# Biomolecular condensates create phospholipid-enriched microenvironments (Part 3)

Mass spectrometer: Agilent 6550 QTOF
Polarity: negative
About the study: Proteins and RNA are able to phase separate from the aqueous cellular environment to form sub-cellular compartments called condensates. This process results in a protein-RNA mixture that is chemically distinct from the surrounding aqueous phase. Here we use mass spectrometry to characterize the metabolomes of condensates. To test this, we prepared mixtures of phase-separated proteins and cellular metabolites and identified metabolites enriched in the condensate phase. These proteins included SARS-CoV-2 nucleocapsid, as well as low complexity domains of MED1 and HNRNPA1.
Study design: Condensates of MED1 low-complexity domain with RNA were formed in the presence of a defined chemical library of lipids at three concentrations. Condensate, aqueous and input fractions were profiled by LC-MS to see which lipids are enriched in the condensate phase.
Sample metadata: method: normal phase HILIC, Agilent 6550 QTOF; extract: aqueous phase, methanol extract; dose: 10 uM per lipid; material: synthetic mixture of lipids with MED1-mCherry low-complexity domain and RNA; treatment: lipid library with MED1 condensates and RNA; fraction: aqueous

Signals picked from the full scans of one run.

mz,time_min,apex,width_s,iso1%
233.925,9.22,1.0e5,88,-
241.144,9.22,9.8e4,169,15
370.868,9.22,7.4e4,10,25
483.135,9.22,7.1e4,7,28
344.040,9.22,5.4e4,66,-
277.181,9.22,5.1e4,112,22
331.027,9.22,5.0e4,7,-
311.902,9.22,4.4e4,27,-
155.002,9.24,2.4e5,181,-
116.928,9.24,1.2e5,69,-
157.062,9.24,1.2e5,9,-
330.094,9.24,1.1e5,11,16
234.922,9.24,9.0e4,86,-
323.187,9.24,7.9e4,85,23
185.082,9.24,7.2e4,93,-
239.129,9.24,6.2e4,161,17
405.158,9.24,6.2e4,13,-
208.935,9.24,5.6e4,6,-
379.252,9.24,5.4e4,88,27
132.924,9.24,4.3e4,158,-
59.014,9.26,1.7e6,237,2
223.134,9.26,2.9e5,152,15
115.921,9.26,1.2e5,172,-
130.945,9.26,8.0e4,168,-
351.220,9.26,4.3e4,100,-
99.009,9.28,4.5e4,173,-
100.934,9.29,4.9e4,171,-
351.998,9.31,6.0e4,12,-
327.081,9.32,9.4e4,27,-
289.115,9.32,6.7e4,13,-
338.118,9.32,4.2e4,7,-
403.067,9.36,6.5e5,18,13
383.076,9.36,2.2e5,26,18
365.064,9.36,5.2e4,25,-
405.025,9.37,3.6e5,26,23
653.108,9.37,4.4e4,11,-
633.186,9.39,1.1e5,12,29
305.102,9.41,2.4e7,28,19
611.205,9.41,5.0e5,13,25
273.073,9.41,2.7e5,26,11
191.020,9.41,1.6e5,10,-
814.410,9.42,8.3e4,9,43
568.325,9.44,1.9e5,12,31
589.160,9.49,5.0e4,10,-
261.074,9.52,7.2e6,14,11
359.040,9.52,1.8e5,14,-
339.049,9.54,7.3e4,13,-
360.999,9.56,5.4e4,15,-
321.038,9.56,4.6e4,11,-
203.067,9.59,5.4e4,22,-
344.001,9.59,4.1e4,17,-
389.051,9.64,1.5e5,12,-
605.156,9.64,5.5e4,8,-
313.064,9.64,4.9e4,10,-
247.094,9.64,4.1e4,12,-
145.039,9.65,1.1e5,12,-
292.892,9.65,9.4e4,14,-
310.902,9.65,7.0e4,13,-
369.060,9.65,5.1e4,12,-
292.088,9.67,9.0e5,10,-
391.009,9.67,5.3e4,10,-
604.177,9.71,8.0e4,14,-
312.081,9.76,4.8e4,15,-
391.019,9.76,4.3e4,9,-
388.066,9.77,2.5e5,13,-
603.187,9.77,1.6e5,10,-
390.026,9.77,1.3e5,12,-
290.101,9.79,1.8e7,12,-
581.206,9.79,3.8e5,9,23
246.110,9.79,6.8e4,11,-
368.076,9.80,1.0e5,14,-
215.068,9.84,1.5e6,12,8
314.994,9.85,5.8e4,12,-
634.126,9.85,5.1e4,7,-
635.113,9.87,5.0e4,8,-
343.021,9.90,9.3e4,9,-
344.005,9.92,1.1e5,12,18
233.078,9.94,1.2e5,11,-
201.088,9.94,7.7e4,11,-
307.080,9.95,2.8e6,10,11
405.070,9.95,1.6e5,11,14
176.943,9.95,1.3e5,11,-
157.098,9.95,9.9e4,11,-
385.055,9.95,6.8e4,11,-
98.965,9.95,4.8e4,11,-
315.041,9.99,1.4e5,22,-
310.902,10.00,7.0e4,14,20
292.892,10.02,9.1e4,14,-
335.047,10.04,1.2e5,19,-
194.906,10.05,8.4e4,18,-
340.001,10.05,5.8e4,40,-
313.065,10.10,6.1e4,14,-
351.050,10.12,1.7e5,16,18
369.060,10.12,1.5e5,16,17
333.039,10.12,4.2e4,13,-
389.051,10.13,3.1e5,12,13
391.009,10.13,2.0e5,12,22
554.346,10.15,5.2e4,8,-
392.705,10.17,5.1e4,8,-
238.892,10.22,1.0e5,23,-
